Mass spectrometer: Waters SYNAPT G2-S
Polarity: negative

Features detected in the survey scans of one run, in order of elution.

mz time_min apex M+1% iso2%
257.102 2.61 3.1e3 - -
181.087 2.61 2.5e3 - -
330.137 2.61 2.4e3 - -
193.035 2.67 2.0e4 - -
343.138 2.67 1.1e4 - -
455.153 2.67 9.2e3 - -
305.105 2.67 6.3e3 - -
131.035 2.67 2.8e3 - -
393.175 2.67 2.5e3 - -
201.113 2.75 1.0e5 - -
242.012 2.75 8.8e4 - -
215.092 2.75 3.1e4 11 -
172.098 2.75 1.7e4 - -
193.048 2.75 1.6e4 - -
127.076 2.75 1.3e4 - -
237.074 2.75 1.1e4 - -
497.186 2.75 9.6e3 - -
130.087 2.75 9.0e3 - -
213.076 2.75 6.5e3 - -
269.101 2.75 5.7e3 - -
225.112 2.75 5.6e3 - -
190.051 2.75 3.7e3 - -
171.103 2.75 3.1e3 - -
155.108 2.75 2.8e3 - -
259.027 2.75 2.7e3 - -
245.139 2.75 2.2e3 - -
345.154 2.81 2.6e5 13 -
413.141 2.81 1.1e4 - -
349.149 2.81 8.7e3 - -
217.108 2.81 7.1e3 - -
421.170 2.81 5.2e3 - -
469.133 2.81 4.1e3 - -
415.159 2.81 3.5e3 - -
447.184 2.81 3.3e3 - -
239.091 2.81 2.6e3 - -
387.130 2.81 2.4e3 - -
257.012 2.81 2.4e3 - -
465.106 2.81 2.3e3 - -
203.002 2.89 7.8e4 - -
399.165 2.89 2.7e4 20 -
363.129 2.89 1.2e4 - -
341.123 2.89 8.5e3 - -
308.116 2.89 4.7e3 - -
385.111 2.89 4.0e3 - -
429.175 2.89 3.1e3 - -
227.128 2.89 2.2e3 - -
344.116 2.89 2.1e3 - -
427.196 2.94 2.3e5 20 6
283.082 2.94 1.7e5 - -
350.087 2.94 9.2e4 - -
193.035 2.94 3.9e4 - -
113.025 2.94 3.2e4 6 -
173.082 2.94 2.9e4 - -
175.025 2.94 2.8e4 8 -
192.067 2.94 1.8e4 - -
195.065 2.94 7.9e3 - -
287.150 2.94 7.1e3 - -
465.196 2.94 6.3e3 - -
261.134 2.94 4.6e3 - -
441.174 2.94 4.1e3 - -
103.004 2.94 2.3e3 - -
129.092 2.94 2.2e3 - -
187.007 3.00 5.0e6 - -
107.050 3.00 3.8e5 - -
495.222 3.00 3.7e4 - -
273.007 3.08 2.1e4 - -
202.109 3.08 9.5e3 - -
345.119 3.08 6.2e3 - -
447.222 3.08 6.2e3 27 -
193.051 3.08 5.6e3 - -
255.135 3.14 5.8e5 - -
145.062 3.14 1.4e5 - -
375.129 3.14 6.2e4 16 -
401.142 3.14 1.9e4 - -
397.111 3.14 1.3e4 - -
123.045 3.14 7.4e3 - -
199.097 3.14 6.7e3 - -
221.080 3.14 4.0e3 - -
383.098 3.14 3.2e3 - -
403.195 3.14 3.1e3 - -
203.129 3.14 3.0e3 - -
185.082 3.22 8.9e4 - -
427.196 3.22 5.7e4 21 -
207.064 3.22 3.4e4 - -
343.139 3.22 8.8e3 21 -
459.149 3.22 7.6e3 - -
171.103 3.22 6.3e3 - -
237.074 3.22 6.2e3 - -
165.056 3.22 5.6e3 - -
443.155 3.22 4.1e3 - -
330.136 3.22 2.8e3 - -
241.108 3.28 6.6e3 - -
349.149 3.28 5.6e3 - -
445.170 3.28 4.8e3 - -
357.117 3.28 4.4e3 - -
397.150 3.28 4.2e3 - -
239.091 3.28 3.7e3 - -
264.088 3.36 2.0e4 - -
212.002 3.36 1.1e4 11 -
243.124 3.36 7.8e3 - -
557.258 3.36 6.2e3 30 -
259.028 3.36 4.5e3 - -
185.119 3.36 3.9e3 - -
429.137 3.36 3.7e3 - -
265.106 3.36 3.7e3 - -
439.160 3.42 4.9e4 20 -
267.135 3.42 4.1e4 13 3
233.043 3.42 1.7e4 - -
363.165 3.42 1.5e4 - -
201.113 3.42 1.1e4 - -
219.124 3.42 1.0e4 - -
403.161 3.42 7.3e3 24 -
145.062 3.42 7.2e3 - -
183.103 3.42 5.7e3 - -
341.124 3.42 5.6e3 - -
431.227 3.42 3.7e3 - -
555.243 3.42 3.7e3 - -
495.223 3.42 3.6e3 - -
405.175 3.42 3.6e3 - -
309.132 3.42 2.2e3 - -
425.143 3.42 2.2e3 - -
285.134 3.48 6.1e3 - -
229.108 3.48 2.3e3 - -
449.202 3.56 2.9e4 22 -
255.135 3.56 1.1e4 - -
471.183 3.56 8.5e3 18 -
453.175 3.56 7.7e3 - -
162.023 3.56 2.3e3 - -
361.150 3.62 3.7e4 18 -
383.132 3.62 1.4e4 16 -
385.186 3.62 8.0e3 - -
385.149 3.62 7.0e3 15 -
425.180 3.62 5.0e3 23 -
355.104 3.62 2.6e3 - -
443.154 3.62 2.1e3 - -
197.082 3.69 2.8e5 - -
219.064 3.69 1.3e5 9 -
153.092 3.69 7.9e4 10 -
248.096 3.69 4.8e4 - -
179.071 3.69 6.6e3 - -
185.082 3.69 5.4e3 - -
141.092 3.69 4.9e3 - -
287.051 3.69 4.7e3 - -
135.045 3.69 4.5e3 - -
281.034 3.69 3.0e3 - -
387.201 3.75 6.1e3 - -
347.170 3.75 2.9e3 - -
445.077 3.75 2.4e3 - -
243.124 3.83 2.2e4 - -
257.150 3.83 2.0e4 - -
207.064 3.83 8.1e3 - -
265.105 3.83 8.0e3 - -
343.139 3.83 7.7e3 - -
399.165 3.83 5.2e3 - -
225.113 3.83 2.2e3 - -
383.170 3.89 1.6e4 - -
193.035 3.89 8.8e3 - -
231.123 3.89 7.5e3 - -
451.156 3.89 5.2e3 - -
447.222 3.89 3.2e3 21 -
253.106 3.89 3.0e3 - -
459.149 3.95 7.7e4 19 4
481.131 3.95 2.8e4 22 5
283.118 3.95 1.4e4 - -
377.145 3.95 7.3e3 19 -
239.129 3.95 7.0e3 - -
473.128 3.95 6.8e3 - -
335.134 3.95 4.9e3 - -
305.100 3.95 4.2e3 - -
549.119 3.95 3.4e3 - -
245.093 3.95 3.1e3 - -
385.168 4.03 8.9e4 19 -
359.134 4.03 3.8e4 - -
183.103 4.03 2.7e4 12 -
175.025 4.03 1.6e4 7 -
457.134 4.03 1.6e4 - -
363.165 4.03 1.6e4 16 -
427.121 4.03 1.3e4 - -
289.165 4.03 7.1e3 - -
479.115 4.03 7.0e3 - -
263.090 4.03 5.3e3 19 -
197.118 4.03 4.7e3 - -
281.103 4.03 3.8e3 - -
229.144 4.03 3.1e3 - -
311.148 4.03 2.9e3 - -
431.152 4.03 2.5e3 - -
495.110 4.03 2.5e3 - -
187.134 4.03 2.3e3 - -
425.144 4.09 1.6e5 - -
199.007 4.09 7.4e3 - -
245.139 4.09 3.6e3 13 -
227.129 4.17 3.1e3 13 -
397.113 4.17 2.9e3 - -
174.956 4.17 2.5e3 - -
447.092 4.22 7.0e4 22 -
469.073 4.22 2.5e4 - -
217.018 4.22 2.3e4 - -
287.149 4.22 2.4e3 - -
153.092 4.22 2.4e3 - -
447.186 4.30 1.1e4 17 -
241.108 4.30 7.2e3 - -
481.242 4.30 6.8e3 - -
445.206 4.30 3.2e3 - -
469.168 4.30 2.9e3 - -
343.084 4.30 2.7e3 - -
540.209 4.30 2.3e3 23 -
345.154 4.36 8.8e4 17 -
185.100 4.36 4.3e4 - -
315.145 4.36 1.5e4 - -
413.142 4.36 7.7e3 - -
383.132 4.36 3.8e3 - -
187.097 4.42 2.6e5 - -
485.165 4.42 9.2e4 - -
209.079 4.42 9.1e4 - -
169.087 4.42 6.7e3 - -
277.066 4.42 6.3e3 - -
532.147 4.42 6.1e3 23 -
399.128 4.42 3.8e3 19 -
431.190 4.42 2.5e3 - -
373.150 4.50 8.4e3 - -
441.137 4.50 2.1e3 - -
337.137 4.56 1.4e4 14 -
449.201 4.56 9.9e3 23 -
385.149 4.56 7.1e3 25 -
259.028 4.56 5.9e3 - -
481.242 4.56 4.0e3 - -
475.216 4.56 3.9e3 - -
153.092 4.56 2.8e3 - -
219.064 4.56 2.7e3 - -
405.124 4.56 2.4e3 - -
445.188 4.56 2.1e3 - -
269.150 4.64 7.8e5 12 1
637.292 4.64 6.2e4 - -
251.140 4.64 1.6e4 - -
145.062 4.64 1.5e4 - -
361.149 4.64 1.2e4 28 -
207.150 4.64 1.1e4 - -
127.051 4.64 8.7e3 - -
243.123 4.64 8.1e3 - -
225.160 4.64 6.1e3 - -
375.164 4.64 5.3e3 16 -
389.144 4.64 3.4e3 - -
327.144 4.64 3.3e3 - -
411.201 4.64 2.6e3 21 -
345.155 4.70 2.8e6 14 2
405.175 4.70 2.6e5 17 -
413.141 4.70 3.1e4 - -
445.078 4.70 1.5e4 - -
361.185 4.70 7.4e3 - -
285.133 4.70 4.4e3 - -
370.076 4.70 3.4e3 - -
491.212 4.70 2.7e3 - -
245.139 4.78 4.2e4 - -
425.144 4.78 1.4e4 - -
267.121 4.78 1.3e4 - -
227.128 4.78 6.1e3 - -
385.185 4.78 4.1e3 - -
429.211 4.78 3.4e3 - -
445.206 4.78 3.2e3 - -
427.157 4.83 1.4e4 19 -
199.098 4.83 7.2e3 - -
363.165 4.83 3.8e3 21 -
495.144 4.83 2.4e3 - -
201.022 4.89 8.7e3 - -
185.118 4.89 5.8e3 - -
273.171 4.89 3.5e3 - -
345.155 4.97 1.5e6 14 -
413.141 4.97 6.2e4 16 -
383.153 4.97 2.3e4 20 -
445.079 4.97 8.0e3 - -
481.129 4.97 7.0e3 22 -
444.072 4.97 5.8e3 - -
433.206 4.97 4.4e3 - -
429.108 4.97 3.6e3 - -
549.116 4.97 3.1e3 - -
389.144 4.97 2.6e3 - -
494.053 4.97 2.5e3 - -
305.015 4.97 2.4e3 - -
490.076 4.97 2.4e3 - -
616.276 4.97 2.3e3 - -
403.114 4.97 2.1e3 - -
393.238 5.03 3.8e3 - -
217.017 5.03 3.3e3 - -
314.142 5.11 2.3e4 - -
389.090 5.17 9.2e4 - -
411.072 5.17 1.6e4 - -
329.069 5.17 9.3e3 - -
543.279 5.17 4.7e3 - -
283.117 5.17 3.1e3 - -
345.154 5.25 1.9e5 14 2
413.141 5.25 1.9e4 - -
513.232 5.25 4.3e3 - -
433.205 5.25 4.2e3 30 -
477.102 5.30 2.5e5 20 -
499.083 5.30 6.3e4 21 4
425.179 5.30 4.9e4 - -
381.136 5.30 9.8e3 - -
567.070 5.30 6.7e3 - -
301.071 5.30 6.4e3 - -
577.024 5.30 3.5e3 - -
361.149 5.30 3.3e3 - -
635.057 5.30 3.0e3 - -
355.101 5.30 2.7e3 - -
243.123 5.36 4.9e4 11 -
265.105 5.36 2.4e4 - -
199.134 5.36 1.7e4 - -
479.227 5.36 4.8e3 - -
263.128 5.36 3.1e3 - -
333.092 5.36 2.9e3 - -
403.159 5.36 2.6e3 - -
141.092 5.44 6.7e3 - -
112.986 5.44 4.3e3 - -
229.017 5.44 4.2e3 - -
385.185 5.50 3.9e3 - -
174.956 5.50 2.9e3 - -
405.175 5.58 1.1e4 - -
383.169 5.58 6.1e3 - -
409.185 5.58 6.1e3 - -
219.064 5.58 3.6e3 - -
273.170 5.64 1.4e4 - -
539.246 5.64 3.3e3 - -
341.157 5.64 2.5e3 - -
439.160 5.72 3.9e5 - -
543.280 5.72 1.4e5 - -
461.142 5.72 8.6e4 - -
199.098 5.72 2.9e4 - -
221.080 5.72 1.2e4 10 -
155.108 5.72 5.5e3 - -
383.134 5.72 5.0e3 26 -
185.119 5.72 3.5e3 - -
449.202 5.77 9.9e3 22 -
473.145 5.77 4.3e3 - -
243.124 5.83 2.1e4 - -
265.106 5.83 7.8e3 - -
385.150 5.83 7.1e3 21 -
377.181 5.83 6.0e3 - -
401.145 5.83 5.7e3 15 -
225.113 5.83 3.4e3 - -
455.154 5.83 2.5e3 - -
415.158 5.91 4.9e3 - -
269.150 5.97 1.0e5 - -
383.169 5.97 9.1e3 - -
245.139 5.97 7.5e3 - -
409.147 5.97 7.0e3 15 -
287.149 5.97 5.8e3 - -
435.222 5.97 4.9e3 25 -
541.263 6.05 3.7e5 25 -
199.097 6.05 4.9e4 - -
345.155 6.05 4.7e4 17 -
609.250 6.05 2.4e4 30 8
449.201 6.05 6.9e3 - -
385.186 6.05 5.8e3 28 -
461.201 6.05 5.1e3 - -
563.245 6.05 4.9e3 - -
413.142 6.05 3.7e3 - -
314.142 6.05 3.5e3 - -
363.200 6.05 3.4e3 - -
677.237 6.05 2.9e3 - -
259.155 6.05 2.3e3 - -
239.128 6.05 2.2e3 - -
445.207 6.11 5.3e4 21 -
413.216 6.11 1.3e4 - -
317.123 6.11 1.0e4 - -
407.191 6.11 6.2e3 22 38
269.175 6.11 4.1e3 - -
477.211 6.11 3.8e3 - -
281.102 6.11 2.8e3 - -
247.074 6.11 2.3e3 - -
439.160 6.19 4.8e4 20 -
411.201 6.19 4.7e4 21 -
431.227 6.19 2.3e4 24 -
246.075 6.19 1.7e4 26 -
411.164 6.19 1.6e4 24 -
523.253 6.19 8.6e3 - -
453.173 6.19 6.6e3 30 -
263.128 6.19 5.1e3 - -
346.164 6.19 5.1e3 - -
403.160 6.19 5.1e3 28 -
475.216 6.19 4.5e3 - -
445.171 6.19 4.0e3 - -
479.189 6.19 3.9e3 - -
285.134 6.19 3.5e3 - -
381.137 6.19 3.2e3 - -
331.118 6.19 3.1e3 - -
461.142 6.19 3.1e3 - -
425.143 6.19 2.8e3 - -
471.221 6.19 2.3e3 - -
431.190 6.25 3.4e4 22 -
477.232 6.25 1.9e4 23 -
537.232 6.25 1.3e4 35 -
167.108 6.25 1.3e4 - -
426.193 6.25 8.0e3 - -
377.180 6.25 7.6e3 21 -
568.241 6.25 6.3e3 - -
387.201 6.25 4.9e3 - -
363.166 6.25 4.6e3 - -
499.214 6.25 4.4e3 - -
233.080 6.25 2.4e3 - -
462.175 6.31 6.3e4 - -
383.152 6.31 5.6e4 20 -
